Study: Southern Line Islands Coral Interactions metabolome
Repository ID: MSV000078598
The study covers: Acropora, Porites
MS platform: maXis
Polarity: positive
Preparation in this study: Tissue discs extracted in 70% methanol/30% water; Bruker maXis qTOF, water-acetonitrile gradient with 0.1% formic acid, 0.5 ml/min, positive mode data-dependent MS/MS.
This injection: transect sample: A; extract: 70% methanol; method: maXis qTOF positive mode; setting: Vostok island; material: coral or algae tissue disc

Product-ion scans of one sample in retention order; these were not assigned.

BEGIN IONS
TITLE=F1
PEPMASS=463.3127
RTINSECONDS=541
210.125 23
212.150 24
237.138 25
276.295 21
278.187 23
351.178 100
353.195 24
407.239 31
461.284 28
461.344 31
END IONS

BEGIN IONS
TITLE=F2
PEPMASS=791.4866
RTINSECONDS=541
184.073 100
274.960 27
333.209 41
367.316 26
473.934 25
477.324 40
482.531 38
515.258 30
515.430 25
552.306 28
END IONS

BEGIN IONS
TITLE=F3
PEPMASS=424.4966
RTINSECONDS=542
113.000 100
121.065 72
139.039 78
159.037 76
179.177 78
183.026 75
187.079 85
189.090 75
191.009 76
307.227 90
END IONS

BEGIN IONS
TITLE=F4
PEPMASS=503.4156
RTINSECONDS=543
192.144 42
340.693 37
391.216 50
393.226 66
415.389 39
441.394 39
457.410 40
485.403 48
486.398 38
501.397 100
END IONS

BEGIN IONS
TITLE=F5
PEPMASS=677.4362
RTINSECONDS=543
169.059 68
423.267 98
503.284 81
505.278 74
617.400 71
662.505 72
674.449 100
674.504 72
675.508 74
675.571 78
END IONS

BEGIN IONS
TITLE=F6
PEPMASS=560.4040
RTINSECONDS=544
151.072 21
179.070 24
197.081 71
236.129 24
447.243 19
448.262 23
451.221 21
500.368 20
503.331 22
558.378 100
END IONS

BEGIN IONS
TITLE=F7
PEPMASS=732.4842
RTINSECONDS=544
249.204 13
310.309 22
404.981 11
415.186 12
464.320 13
475.290 12
479.326 11
615.367 11
729.597 13
730.449 100
END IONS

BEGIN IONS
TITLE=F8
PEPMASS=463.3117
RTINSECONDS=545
169.046 23
206.163 23
207.064 23
239.051 38
290.148 24
351.177 56
385.300 25
461.259 42
461.311 27
463.307 100
END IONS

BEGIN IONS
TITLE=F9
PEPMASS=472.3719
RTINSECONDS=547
107.048 14
125.060 17
135.047 9
153.054 100
154.058 13
155.069 7
171.066 45
172.115 15
360.217 8
362.233 12
END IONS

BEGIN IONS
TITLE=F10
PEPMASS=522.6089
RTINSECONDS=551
109.099 99
123.113 67
203.142 67
206.094 67
211.095 64
387.247 63
409.262 63
421.087 63
462.277 63
464.520 100
END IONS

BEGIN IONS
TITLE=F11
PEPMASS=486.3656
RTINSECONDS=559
227.254 8
244.089 6
254.285 11
262.102 26
374.229 100
375.231 26
376.236 7
465.523 9
483.533 67
484.535 21
END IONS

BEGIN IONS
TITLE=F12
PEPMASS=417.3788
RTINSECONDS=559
203.142 89
221.112 72
225.106 70
235.169 88
289.145 100
331.220 74
349.173 74
371.253 89
415.090 79
415.308 70
END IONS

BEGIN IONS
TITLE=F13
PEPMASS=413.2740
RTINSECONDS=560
109.102 100
123.090 41
134.069 37
171.118 40
179.073 39
182.166 37
269.098 38
279.125 39
371.161 39
411.383 45
END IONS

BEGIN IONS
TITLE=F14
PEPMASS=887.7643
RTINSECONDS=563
220.131 11
248.129 91
249.132 13
266.138 100
267.142 29
378.262 31
379.263 11
481.262 18
482.530 10
572.399 12
END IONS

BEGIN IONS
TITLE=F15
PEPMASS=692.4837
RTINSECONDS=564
179.124 6
181.119 6
226.947 10
290.208 6
294.931 6
360.322 100
395.738 6
438.485 7
632.444 11
690.571 6
END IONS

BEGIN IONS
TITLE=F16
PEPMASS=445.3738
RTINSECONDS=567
113.057 50
158.963 47
179.039 46
179.071 54
301.133 51
319.197 52
359.193 49
385.188 55
443.300 63
443.351 100
END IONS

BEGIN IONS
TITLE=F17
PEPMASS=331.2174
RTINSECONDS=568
123.044 73
135.101 65
173.131 85
175.119 90
215.006 85
243.128 94
261.162 90
277.160 100
311.246 92
329.231 69
END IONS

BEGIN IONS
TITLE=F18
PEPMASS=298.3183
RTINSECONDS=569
102.097 100
125.096 71
126.069 87
137.100 89
159.047 76
177.129 73
181.189 67
253.195 67
258.284 75
271.126 78
END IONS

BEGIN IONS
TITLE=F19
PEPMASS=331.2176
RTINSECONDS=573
121.966 63
123.085 72
133.020 49
163.078 100
177.124 63
193.083 62
203.111 57
240.265 52
243.124 57
296.334 74
END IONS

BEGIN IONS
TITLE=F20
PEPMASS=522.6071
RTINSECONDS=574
191.111 15
232.128 14
250.143 100
251.145 27
296.149 23
297.152 15
408.263 30
481.262 18
520.400 23
520.479 15
END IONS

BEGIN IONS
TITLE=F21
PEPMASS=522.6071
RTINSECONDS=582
95.088 55
133.105 49
161.059 35
169.049 35
250.146 45
277.149 34
279.161 46
519.377 45
520.322 100
520.576 41
END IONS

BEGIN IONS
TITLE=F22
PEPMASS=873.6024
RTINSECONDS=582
169.027 26
437.319 26
466.534 34
467.539 33
481.273 35
592.266 29
605.412 43
606.405 28
814.560 34
871.572 100
END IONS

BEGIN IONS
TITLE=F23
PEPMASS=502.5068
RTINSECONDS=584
111.114 62
117.838 62
252.887 88
347.193 60
388.138 64
457.396 75
485.332 64
485.387 72
499.447 55
500.516 100
END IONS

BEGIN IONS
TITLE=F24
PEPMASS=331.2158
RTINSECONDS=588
120.090 88
158.969 68
171.079 76
214.093 82
214.131 74
253.147 80
258.860 78
259.148 84
271.126 100
274.109 74
END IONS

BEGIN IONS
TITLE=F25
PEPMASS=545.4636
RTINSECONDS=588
205.158 35
457.433 49
459.383 33
481.272 100
482.261 33
503.479 45
527.448 43
543.366 47
543.431 95
543.437 65
END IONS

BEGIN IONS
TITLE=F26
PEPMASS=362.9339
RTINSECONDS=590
158.963 32
223.056 20
226.949 31
273.148 19
301.184 20
303.162 20
361.160 19
361.194 41
361.238 46
361.272 100
END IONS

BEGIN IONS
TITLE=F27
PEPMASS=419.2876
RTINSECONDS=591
153.038 76
213.023 60
233.100 56
249.075 61
270.094 60
287.087 57
348.183 59
361.186 75
402.254 57
417.263 100
END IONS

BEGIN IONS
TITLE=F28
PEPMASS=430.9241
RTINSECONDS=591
158.963 54
219.137 32
226.949 100
422.100 32
428.472 42
429.219 37
429.258 59
429.311 43
429.323 65
429.395 44
END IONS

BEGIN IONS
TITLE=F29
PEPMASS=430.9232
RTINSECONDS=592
121.064 25
123.043 22
158.965 100
193.813 24
226.952 100
333.244 24
372.819 23
373.153 24
428.469 44
429.211 40
END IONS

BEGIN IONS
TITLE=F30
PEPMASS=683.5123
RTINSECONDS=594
445.325 34
481.269 68
519.373 100
520.364 56
522.386 34
614.447 50
681.442 62
681.527 46
681.576 44
683.507 75
END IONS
